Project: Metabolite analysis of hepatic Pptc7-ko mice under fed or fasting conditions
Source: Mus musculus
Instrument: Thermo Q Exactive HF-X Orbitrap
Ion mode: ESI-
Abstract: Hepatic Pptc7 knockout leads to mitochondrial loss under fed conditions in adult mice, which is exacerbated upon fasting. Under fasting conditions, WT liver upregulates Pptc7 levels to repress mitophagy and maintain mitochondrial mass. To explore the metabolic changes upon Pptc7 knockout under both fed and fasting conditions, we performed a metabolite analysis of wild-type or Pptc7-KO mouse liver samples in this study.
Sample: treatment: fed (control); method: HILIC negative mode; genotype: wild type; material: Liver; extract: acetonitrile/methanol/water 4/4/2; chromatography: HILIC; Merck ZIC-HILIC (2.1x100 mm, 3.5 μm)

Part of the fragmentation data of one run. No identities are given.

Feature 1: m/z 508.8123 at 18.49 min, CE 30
peak_mz,rel_int [%]
412.824,5
490.802,44
508.812,100

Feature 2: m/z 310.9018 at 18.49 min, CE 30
peak_mz,rel_int [%]
274.881,100
292.891,55

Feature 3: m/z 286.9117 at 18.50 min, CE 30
peak_mz,rel_int [%]
232.924,100

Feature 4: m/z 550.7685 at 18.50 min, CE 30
peak_mz,rel_int [%]
226.908,4
274.881,11
300.059,3
532.758,54
550.769,100

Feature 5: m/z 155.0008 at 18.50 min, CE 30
peak_mz,rel_int [%]
59.013,100

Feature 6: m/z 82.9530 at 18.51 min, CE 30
peak_mz,rel_int [%]
66.958,3
82.953,100

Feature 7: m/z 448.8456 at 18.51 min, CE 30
peak_mz,rel_int [%]
412.825,100

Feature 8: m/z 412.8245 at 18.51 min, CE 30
peak_mz,rel_int [%]
82.953,3
370.868,1
412.824,100

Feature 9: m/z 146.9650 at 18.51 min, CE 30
peak_mz,rel_int [%]
57.299,8
61.987,100
62.441,8
65.211,8
70.787,8
72.515,8
84.585,8
121.122,9
139.549,9
141.897,8

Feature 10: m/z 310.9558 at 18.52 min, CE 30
peak_mz,rel_int [%]
274.881,100
292.891,57

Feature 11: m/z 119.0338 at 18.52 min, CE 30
peak_mz,rel_int [%]
53.274,87
64.570,97
69.705,86
82.643,99
85.892,100
91.435,100
102.932,95
109.479,90
111.836,86

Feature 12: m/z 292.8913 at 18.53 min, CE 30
peak_mz,rel_int [%]
232.924,20
274.881,100
292.891,24

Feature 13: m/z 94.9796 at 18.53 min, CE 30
peak_mz,rel_int [%]
76.969,100
94.980,26

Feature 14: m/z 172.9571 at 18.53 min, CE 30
peak_mz,rel_int [%]
154.946,100
172.957,13

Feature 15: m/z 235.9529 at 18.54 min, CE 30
peak_mz,rel_int [%]
61.987,100

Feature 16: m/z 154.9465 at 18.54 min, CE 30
peak_mz,rel_int [%]
59.013,100
154.946,21

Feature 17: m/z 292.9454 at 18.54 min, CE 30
peak_mz,rel_int [%]
232.924,21
274.881,100

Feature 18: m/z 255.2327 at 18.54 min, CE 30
peak_mz,rel_int [%]
154.947,16
172.957,16
176.929,1
194.939,2
236.938,1
255.233,100

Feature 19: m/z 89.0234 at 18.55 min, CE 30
peak_mz,rel_int [%]
60.992,2
71.013,2
85.023,1
89.023,100

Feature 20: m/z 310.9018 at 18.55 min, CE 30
peak_mz,rel_int [%]
274.881,100
292.891,56

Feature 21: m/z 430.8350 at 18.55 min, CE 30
peak_mz,rel_int [%]
412.825,100

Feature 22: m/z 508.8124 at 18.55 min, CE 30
peak_mz,rel_int [%]
412.824,5
490.802,42
508.812,100

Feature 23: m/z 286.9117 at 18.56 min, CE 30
peak_mz,rel_int [%]
232.924,100

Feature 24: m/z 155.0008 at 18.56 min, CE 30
peak_mz,rel_int [%]
59.013,100

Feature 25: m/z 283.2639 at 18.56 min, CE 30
peak_mz,rel_int [%]
201.025,2
283.264,100

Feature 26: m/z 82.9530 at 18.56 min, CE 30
peak_mz,rel_int [%]
66.958,4
82.953,100

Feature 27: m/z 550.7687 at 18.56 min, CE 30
peak_mz,rel_int [%]
274.881,13
508.812,2
532.758,53
532.805,3
550.769,100

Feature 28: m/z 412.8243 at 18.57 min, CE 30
peak_mz,rel_int [%]
82.953,2
412.825,100

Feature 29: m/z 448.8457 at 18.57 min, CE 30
peak_mz,rel_int [%]
412.825,100

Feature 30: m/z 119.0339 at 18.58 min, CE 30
peak_mz,rel_int [%]
51.443,94
56.579,98
61.740,89
65.072,100
76.834,96
111.448,92

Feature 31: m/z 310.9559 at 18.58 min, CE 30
peak_mz,rel_int [%]
274.881,100
292.891,56

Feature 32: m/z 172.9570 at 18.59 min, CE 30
peak_mz,rel_int [%]
154.946,100
172.957,13

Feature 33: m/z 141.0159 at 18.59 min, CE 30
peak_mz,rel_int [%]
53.878,24
54.827,21
56.576,26
59.013,100
85.893,21

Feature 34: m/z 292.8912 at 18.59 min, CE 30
peak_mz,rel_int [%]
232.924,19
274.881,100
292.891,25

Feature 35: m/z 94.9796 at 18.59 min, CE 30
peak_mz,rel_int [%]
76.969,100
94.980,25

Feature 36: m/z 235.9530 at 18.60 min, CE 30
peak_mz,rel_int [%]
61.987,100

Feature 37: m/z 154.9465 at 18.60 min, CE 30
peak_mz,rel_int [%]
59.013,100
154.946,23

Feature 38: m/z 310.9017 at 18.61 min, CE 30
peak_mz,rel_int [%]
274.881,100
292.891,55

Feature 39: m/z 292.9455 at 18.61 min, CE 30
peak_mz,rel_int [%]
232.924,20
274.881,100

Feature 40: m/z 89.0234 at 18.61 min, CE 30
peak_mz,rel_int [%]
60.992,3
61.050,2
62.924,2
68.911,1
71.013,1
89.023,100

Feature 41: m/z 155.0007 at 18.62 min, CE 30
peak_mz,rel_int [%]
59.013,100

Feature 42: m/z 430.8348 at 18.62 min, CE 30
peak_mz,rel_int [%]
412.825,100

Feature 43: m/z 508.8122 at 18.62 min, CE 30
peak_mz,rel_int [%]
412.824,5
490.802,39
508.812,100

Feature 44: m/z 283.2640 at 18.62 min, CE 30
peak_mz,rel_int [%]
59.013,1
201.025,1
283.264,100

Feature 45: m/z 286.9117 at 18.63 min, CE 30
peak_mz,rel_int [%]
232.924,100

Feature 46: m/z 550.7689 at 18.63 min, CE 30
peak_mz,rel_int [%]
274.881,11
508.815,4
532.758,53
550.769,100

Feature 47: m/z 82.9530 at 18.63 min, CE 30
peak_mz,rel_int [%]
66.958,4
82.953,100

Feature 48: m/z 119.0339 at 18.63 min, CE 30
peak_mz,rel_int [%]
51.913,78
52.610,72
62.797,67
66.294,72
68.287,63
75.454,65
82.548,75
86.378,71
88.199,61
93.384,65
107.290,100

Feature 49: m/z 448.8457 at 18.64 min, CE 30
peak_mz,rel_int [%]
412.825,100

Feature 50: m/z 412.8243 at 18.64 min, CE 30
peak_mz,rel_int [%]
82.953,2
370.868,1
412.825,100

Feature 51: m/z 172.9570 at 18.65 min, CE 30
peak_mz,rel_int [%]
154.946,100
172.957,13

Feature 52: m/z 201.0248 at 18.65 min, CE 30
peak_mz,rel_int [%]
59.013,100
157.035,11
201.025,30

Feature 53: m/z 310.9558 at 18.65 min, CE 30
peak_mz,rel_int [%]
274.881,100
292.891,56

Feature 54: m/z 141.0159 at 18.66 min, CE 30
peak_mz,rel_int [%]
59.013,100
72.908,23
87.995,22
94.895,24

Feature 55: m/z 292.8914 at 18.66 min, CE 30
peak_mz,rel_int [%]
232.924,20
274.881,100
292.891,25

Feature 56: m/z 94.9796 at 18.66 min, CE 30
peak_mz,rel_int [%]
76.969,100
94.980,26

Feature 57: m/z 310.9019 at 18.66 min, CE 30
peak_mz,rel_int [%]
274.881,100
292.891,59

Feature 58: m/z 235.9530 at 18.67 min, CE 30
peak_mz,rel_int [%]
61.987,100

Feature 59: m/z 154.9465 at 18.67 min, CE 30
peak_mz,rel_int [%]
59.013,100
154.946,24

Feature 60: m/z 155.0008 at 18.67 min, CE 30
peak_mz,rel_int [%]
59.013,100

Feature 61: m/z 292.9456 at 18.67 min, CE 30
peak_mz,rel_int [%]
232.924,20
274.881,100

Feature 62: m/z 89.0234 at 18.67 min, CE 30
peak_mz,rel_int [%]
60.992,1
71.013,3
87.008,3
89.023,100

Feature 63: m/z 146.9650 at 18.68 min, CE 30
peak_mz,rel_int [%]
61.987,100
93.032,8
94.074,9
99.125,8
108.949,9
124.151,8
